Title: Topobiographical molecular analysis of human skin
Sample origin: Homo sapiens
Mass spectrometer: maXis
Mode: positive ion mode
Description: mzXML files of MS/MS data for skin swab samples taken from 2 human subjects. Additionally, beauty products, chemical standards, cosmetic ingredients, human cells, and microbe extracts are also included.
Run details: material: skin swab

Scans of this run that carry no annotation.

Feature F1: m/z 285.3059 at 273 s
[97.064 5]
[101.055 5]
[103.075 6]
[121.100 6]
[132.071 6]
[159.084 5]
[167.148 5]
[177.164 6]
[191.179 5]
[224.246 6]
[240.232 100]
[241.235 12]
[265.255 7]
[267.216 5]

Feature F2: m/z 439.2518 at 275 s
[145.109 61]
[183.068 61]
[195.212 67]
[205.078 64]
[212.136 67]
[246.073 67]
[323.074 64]
[389.274 76]
[416.229 64]
[419.289 64]
[420.283 64]
[423.284 85]
[425.246 85]
[437.287 100]

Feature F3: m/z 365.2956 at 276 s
[109.097 24]
[126.053 58]
[149.021 26]
[163.035 28]
[167.070 46]
[175.136 24]
[189.135 29]
[262.214 100]
[263.212 34]
[276.081 24]
[307.268 30]
[308.280 39]
[318.144 24]
[362.774 29]

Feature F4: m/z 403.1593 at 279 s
[162.067 41]
[183.028 100]
[211.025 48]
[244.067 38]
[259.062 40]
[301.068 57]
[311.059 39]
[313.070 32]
[315.055 31]
[329.064 34]
[357.059 29]
[373.092 86]
[388.118 39]
[401.230 50]

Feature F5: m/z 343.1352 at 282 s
[105.034 42]
[133.063 17]
[153.021 18]
[163.076 100]
[164.078 22]
[167.034 21]
[240.234 56]
[241.237 13]
[254.091 17]
[285.074 14]
[299.094 14]
[307.187 15]
[328.091 15]
[341.266 13]

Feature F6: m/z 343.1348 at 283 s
[105.034 18]
[163.075 100]
[164.077 27]
[182.023 13]
[209.156 13]
[235.208 16]
[238.065 18]
[240.232 24]
[241.237 15]
[284.063 16]
[285.081 18]
[309.208 14]
[310.087 17]
[313.073 21]

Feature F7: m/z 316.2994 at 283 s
[105.034 24]
[119.086 7]
[149.060 34]
[151.063 8]
[180.100 8]
[250.252 30]
[279.197 13]
[280.196 7]
[280.264 100]
[281.264 34]
[292.236 8]
[298.281 13]
[301.178 7]
[314.355 9]

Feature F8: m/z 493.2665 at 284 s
[133.065 85]
[133.088 73]
[135.079 67]
[147.118 73]
[177.119 70]
[204.006 64]
[233.146 67]
[323.143 64]
[326.669 82]
[348.099 76]
[373.088 73]
[459.321 76]
[476.236 100]
[491.255 82]

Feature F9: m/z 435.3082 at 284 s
[95.061 33]
[121.041 53]
[126.097 30]
[139.050 100]
[157.116 33]
[208.119 30]
[244.212 37]
[271.181 31]
[297.174 33]
[298.980 31]
[324.248 33]
[401.027 33]
[414.259 39]
[418.270 40]

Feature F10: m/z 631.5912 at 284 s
[154.121 9]
[229.163 7]
[250.256 14]
[251.254 7]
[278.244 13]
[280.263 25]
[281.263 8]
[298.274 19]
[299.278 8]
[316.286 100]
[317.287 20]
[586.359 10]
[587.361 11]
[629.364 21]

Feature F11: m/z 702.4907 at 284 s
[112.072 4]
[173.080 6]
[250.252 11]
[251.256 4]
[262.254 6]
[278.247 7]
[280.263 22]
[281.261 10]
[298.273 19]
[299.272 5]
[316.285 100]
[317.284 22]
[318.292 8]
[387.179 5]

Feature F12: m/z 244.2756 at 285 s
[95.084 77]
[139.075 73]
[151.070 70]
[155.065 70]
[162.039 73]
[172.057 77]
[189.168 63]
[205.948 77]
[208.107 67]
[218.193 67]
[222.010 100]

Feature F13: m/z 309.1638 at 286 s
[107.050 62]
[133.065 89]
[137.060 100]
[147.043 56]
[162.068 93]
[179.081 64]
[185.096 79]
[207.079 70]
[229.084 64]
[235.075 68]
[249.126 81]
[267.097 64]
[277.121 90]
[282.119 55]

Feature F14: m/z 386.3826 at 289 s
[102.089 75]
[104.063 75]
[135.046 75]
[140.993 68]
[165.128 82]
[167.052 68]
[169.109 93]
[211.076 68]
[220.133 93]
[223.155 71]
[229.098 93]
[257.135 100]
[285.246 71]
[377.247 93]

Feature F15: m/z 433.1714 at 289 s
[105.073 48]
[139.050 63]
[183.029 44]
[211.027 41]
[271.057 62]
[289.072 72]
[314.039 43]
[317.067 49]
[327.049 64]
[345.061 100]
[357.065 39]
[360.082 48]
[387.069 52]
[403.105 77]

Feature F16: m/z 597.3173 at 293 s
[105.069 45]
[165.103 49]
[207.125 49]
[210.169 49]
[231.052 49]
[375.892 57]
[401.182 49]
[409.194 57]
[491.930 53]
[498.310 49]
[538.292 47]
[595.004 49]
[595.053 49]
[595.336 100]

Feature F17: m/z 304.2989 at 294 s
[113.059 19]
[117.088 16]
[119.082 17]
[159.136 16]
[167.109 18]
[219.049 17]
[229.065 16]
[238.258 21]
[240.271 17]
[256.272 19]
[267.199 17]
[268.264 50]
[286.274 100]
[287.279 26]

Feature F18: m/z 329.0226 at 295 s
[98.984 100]
[149.059 31]
[174.993 54]
[176.988 10]
[243.103 10]
[277.215 10]
[277.253 10]
[285.278 18]
[286.280 15]
[293.210 11]
[294.279 46]
[295.280 15]
[312.287 12]
[327.186 13]

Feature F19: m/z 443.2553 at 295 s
[114.091 15]
[123.044 13]
[223.140 14]
[248.064 13]
[255.130 12]
[355.111 20]
[356.112 21]
[371.155 16]
[399.169 100]
[400.171 49]
[406.260 12]
[413.191 16]
[414.189 15]
[426.224 12]

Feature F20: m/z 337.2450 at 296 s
[106.066 59]
[121.065 46]
[121.102 49]
[123.083 46]
[202.086 54]
[217.105 56]
[225.063 68]
[296.137 51]
[335.127 61]
[335.221 100]

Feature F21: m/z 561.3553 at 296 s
[213.114 18]
[227.130 52]
[245.140 18]
[355.212 47]
[356.212 23]
[369.227 42]
[373.220 82]
[387.239 47]
[401.216 73]
[415.232 20]
[525.304 46]
[526.307 34]
[543.318 100]
[544.318 30]

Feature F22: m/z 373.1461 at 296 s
[116.068 60]
[139.003 74]
[148.089 63]
[183.027 84]
[201.078 58]
[229.045 79]
[269.076 67]
[272.065 88]
[283.063 84]
[301.071 63]
[338.263 72]
[343.079 100]
[355.193 77]
[358.102 77]

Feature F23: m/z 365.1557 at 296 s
[109.099 71]
[153.096 74]
[163.073 100]
[173.007 65]
[217.076 65]
[225.179 65]
[239.100 59]
[282.192 79]
[285.277 68]
[286.063 59]
[301.081 62]
[329.261 71]
[345.205 97]
[349.242 68]

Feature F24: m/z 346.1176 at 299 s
[161.062 44]
[171.100 80]
[185.154 52]
[189.111 100]
[211.075 51]
[215.062 48]
[241.051 65]
[253.049 90]
[255.073 83]
[272.034 47]
[288.057 52]
[309.206 60]
[312.064 53]
[330.075 99]

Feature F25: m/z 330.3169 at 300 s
[82.048 5]
[137.087 5]
[149.061 19]
[189.111 6]
[211.207 10]
[262.262 11]
[264.271 12]
[265.273 8]
[275.210 6]
[294.280 100]
[295.284 24]
[296.283 9]
[306.163 5]
[312.293 19]

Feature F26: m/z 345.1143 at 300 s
[105.033 70]
[139.073 34]
[157.086 52]
[157.124 57]
[163.075 100]
[171.135 33]
[175.097 47]
[185.059 36]
[201.050 32]
[213.055 35]
[231.064 47]
[253.053 59]
[287.050 42]
[329.062 39]

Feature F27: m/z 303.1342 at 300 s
[111.045 71]
[137.132 55]
[139.111 50]
[158.012 55]
[164.082 63]
[240.229 100]
[267.165 50]
[267.237 55]
[285.280 37]
[289.283 50]
[301.133 45]
[301.258 45]

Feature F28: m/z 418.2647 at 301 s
[101.058 10]
[111.044 7]
[129.056 10]
[171.137 15]
[183.103 6]
[201.112 47]
[202.113 10]
[229.148 15]
[329.160 16]
[369.120 8]
[398.121 5]
[401.216 100]
[402.217 16]
[403.215 6]

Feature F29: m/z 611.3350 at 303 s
[93.071 42]
[97.103 73]
[154.124 56]
[175.134 42]
[189.114 45]
[263.170 51]
[267.155 44]
[366.165 47]
[387.228 45]
[522.295 45]
[555.305 45]
[556.307 47]
[594.409 47]
[609.319 100]

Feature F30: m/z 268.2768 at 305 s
[96.079 19]
[107.086 21]
[109.098 22]
[137.129 19]
[141.127 35]
[163.111 20]
[172.132 19]
[218.111 20]
[233.150 19]
[238.254 100]
[249.980 20]
[250.251 55]
[251.200 27]
[253.007 21]

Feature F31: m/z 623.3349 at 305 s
[114.091 32]
[119.084 30]
[209.083 47]
[217.140 31]
[222.120 31]
[227.129 32]
[250.166 31]
[267.159 34]
[286.268 44]
[300.133 31]
[330.955 39]
[476.800 38]
[578.013 34]
[621.420 100]

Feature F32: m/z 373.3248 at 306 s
[105.072 4]
[130.104 5]
[167.106 4]
[240.235 5]
[254.248 100]
[255.252 26]
[255.299 4]
[313.213 4]

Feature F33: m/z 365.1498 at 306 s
[121.041 76]
[123.081 76]
[125.096 79]
[135.084 72]
[179.178 66]
[183.087 72]
[187.068 76]
[201.148 69]
[215.074 76]
[215.112 66]
[273.135 90]
[338.909 76]
[363.184 52]
[363.222 100]

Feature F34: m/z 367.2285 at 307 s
[111.048 8]
[143.109 6]
[161.142 6]
[195.082 5]
[203.141 8]
[204.094 5]
[244.100 6]
[251.076 6]
[319.987 7]
[333.245 5]
[347.176 6]
[348.262 6]
[365.136 100]
[365.280 5]

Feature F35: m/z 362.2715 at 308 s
[105.032 57]
[106.039 13]
[111.043 13]
[129.055 21]
[142.076 11]
[155.107 11]
[163.074 100]
[164.080 60]
[199.170 24]
[200.175 18]
[295.085 12]
[309.205 24]
[327.216 25]
[328.221 17]

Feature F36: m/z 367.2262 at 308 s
[109.097 8]
[145.042 7]
[185.070 7]
[192.050 7]
[211.092 7]
[221.232 7]
[231.047 7]
[239.167 8]
[243.095 7]
[256.091 7]
[307.874 7]
[336.764 8]
[364.961 8]
[365.135 100]

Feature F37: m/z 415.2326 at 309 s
[91.055 8]
[103.057 8]
[107.086 11]
[119.086 100]
[120.089 12]
[125.099 10]
[134.101 8]
[135.081 30]
[186.180 9]
[239.167 8]
[282.269 8]
[324.364 8]
[367.651 8]
[413.284 16]

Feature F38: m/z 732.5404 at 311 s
[282.279 5]
[300.291 4]
[316.320 26]
[317.325 5]
[318.300 100]
[319.303 24]
[320.306 5]

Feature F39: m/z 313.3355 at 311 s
[91.053 16]
[105.032 52]
[138.137 18]
[146.107 16]
[149.060 57]
[151.109 16]
[155.109 18]
[184.011 19]
[227.127 17]
[265.224 33]
[268.265 100]
[269.272 22]
[295.153 17]
[295.280 30]

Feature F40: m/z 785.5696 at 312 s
[268.263 100]
[269.267 13]
[371.326 80]
[372.329 20]

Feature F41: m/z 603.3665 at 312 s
[107.086 11]
[125.096 27]
[189.111 6]
[227.127 43]
[245.137 11]
[397.221 41]
[398.227 16]
[415.232 100]
[416.236 24]
[549.303 12]
[567.314 45]
[568.318 16]
[585.327 40]
[586.330 27]

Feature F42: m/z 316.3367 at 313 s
[109.099 16]
[121.027 14]
[137.094 16]
[149.059 100]
[209.153 16]
[247.091 17]
[263.170 15]
[279.233 15]
[280.232 15]
[282.277 21]
[284.203 18]
[298.310 15]
[312.383 18]
[314.341 71]

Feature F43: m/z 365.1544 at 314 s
[105.032 68]
[127.036 57]
[146.023 59]
[157.124 57]
[165.133 68]
[191.106 62]
[213.105 59]
[235.098 100]
[247.097 59]
[255.124 57]
[263.138 68]
[303.286 57]
[357.772 68]
[363.210 95]

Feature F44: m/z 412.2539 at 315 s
[105.034 36]
[119.085 19]
[123.043 11]
[177.090 100]
[178.098 12]
[195.099 8]
[201.112 10]
[273.171 16]
[275.173 8]
[359.263 6]
[377.203 14]
[378.203 6]
[395.205 6]
[396.208 6]

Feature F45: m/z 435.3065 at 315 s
[113.087 47]
[117.069 45]
[121.039 100]
[135.082 49]
[139.046 44]
[140.052 38]
[153.083 38]
[181.120 45]
[401.265 42]
[401.664 38]
[417.272 47]
[433.160 78]
[433.253 40]
[433.292 49]

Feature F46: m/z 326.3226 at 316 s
[123.118 16]
[152.067 9]
[181.158 8]
[182.071 9]
[265.254 16]
[267.268 11]
[268.266 25]
[279.282 10]
[285.278 100]
[286.284 11]
[291.143 9]
[303.288 20]
[308.295 54]
[324.166 15]

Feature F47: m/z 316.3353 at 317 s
[105.034 44]
[105.067 19]
[106.035 17]
[112.121 20]
[116.036 19]
[149.058 100]
[163.074 38]
[166.164 17]
[178.091 23]
[184.170 19]
[261.219 19]
[279.235 39]
[280.229 17]
[281.211 42]

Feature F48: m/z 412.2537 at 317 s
[105.032 13]
[107.083 5]
[111.043 5]
[119.084 26]
[123.041 5]
[137.141 4]
[177.091 100]
[178.092 7]
[188.979 5]
[195.099 6]
[201.111 19]
[273.171 13]
[320.122 5]
[377.195 5]

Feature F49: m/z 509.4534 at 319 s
[139.038 8]
[145.105 7]
[160.121 8]
[170.110 7]
[219.859 7]
[244.225 7]
[265.178 8]
[265.274 7]
[266.210 100]
[267.217 32]
[273.162 7]
[308.247 8]
[503.824 7]
[507.431 8]

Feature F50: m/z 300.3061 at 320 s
[252.269 11]
[257.246 16]
[258.250 5]
[264.271 7]
[275.260 5]
[282.280 100]
[283.282 17]

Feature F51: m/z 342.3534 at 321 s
[102.093 15]
[105.034 30]
[115.074 26]
[127.984 16]
[155.112 18]
[161.144 15]
[163.076 100]
[171.101 17]
[186.221 17]
[189.117 15]
[193.129 17]
[216.096 17]
[307.228 33]
[340.355 41]

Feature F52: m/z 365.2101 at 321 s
[91.058 76]
[109.099 83]
[115.113 76]
[134.043 66]
[149.024 72]
[227.087 69]
[227.125 69]
[243.200 66]
[299.183 72]
[331.245 72]
[332.066 79]
[352.187 79]
[363.142 83]
[363.234 100]

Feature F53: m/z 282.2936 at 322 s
[93.071 19]
[97.061 16]
[97.103 19]
[111.083 19]
[135.115 25]
[139.110 20]
[171.978 19]
[243.249 19]
[247.100 17]
[247.242 22]
[252.269 97]
[253.275 39]
[264.269 100]
[265.264 21]

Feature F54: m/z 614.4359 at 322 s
[199.171 7]
[211.206 10]
[252.269 15]
[254.277 6]
[264.270 10]
[265.257 8]
[276.153 7]
[282.279 88]
[283.283 33]
[299.190 6]
[300.290 100]
[301.292 18]
[337.101 8]
[338.110 8]

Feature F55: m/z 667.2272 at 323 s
[285.062 4]
[337.106 6]
[353.079 100]
[354.080 20]
[355.079 16]
[630.444 4]

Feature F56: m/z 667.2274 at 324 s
[139.042 6]
[191.128 7]
[215.138 6]
[227.119 6]
[243.091 6]
[274.059 6]
[276.120 6]
[337.102 6]
[342.178 6]
[353.079 100]
[354.081 42]
[355.078 19]
[356.087 7]
[665.346 7]

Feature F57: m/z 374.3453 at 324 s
[105.033 26]
[111.048 5]
[118.052 6]
[141.130 5]
[149.060 100]
[150.064 19]
[195.139 5]
[197.128 5]
[199.067 6]
[255.231 13]
[272.206 5]
[356.209 4]
[357.261 4]

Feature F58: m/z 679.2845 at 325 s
[105.910 9]
[149.060 10]
[201.160 11]
[212.177 9]
[228.202 10]
[229.029 9]
[337.103 66]
[338.107 20]
[365.135 100]
[366.137 40]
[368.142 8]
[389.218 9]
[478.107 9]
[648.998 9]

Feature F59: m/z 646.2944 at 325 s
[105.033 7]
[149.059 41]
[150.063 8]
[315.125 15]
[316.124 6]
[332.151 5]
[332.309 6]
[337.104 100]

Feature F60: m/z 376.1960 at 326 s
[105.033 29]
[139.073 4]
[149.060 100]
[150.062 12]
[255.233 14]
[336.271 6]
[337.102 10]
[343.248 5]
[357.776 4]
[374.331 6]
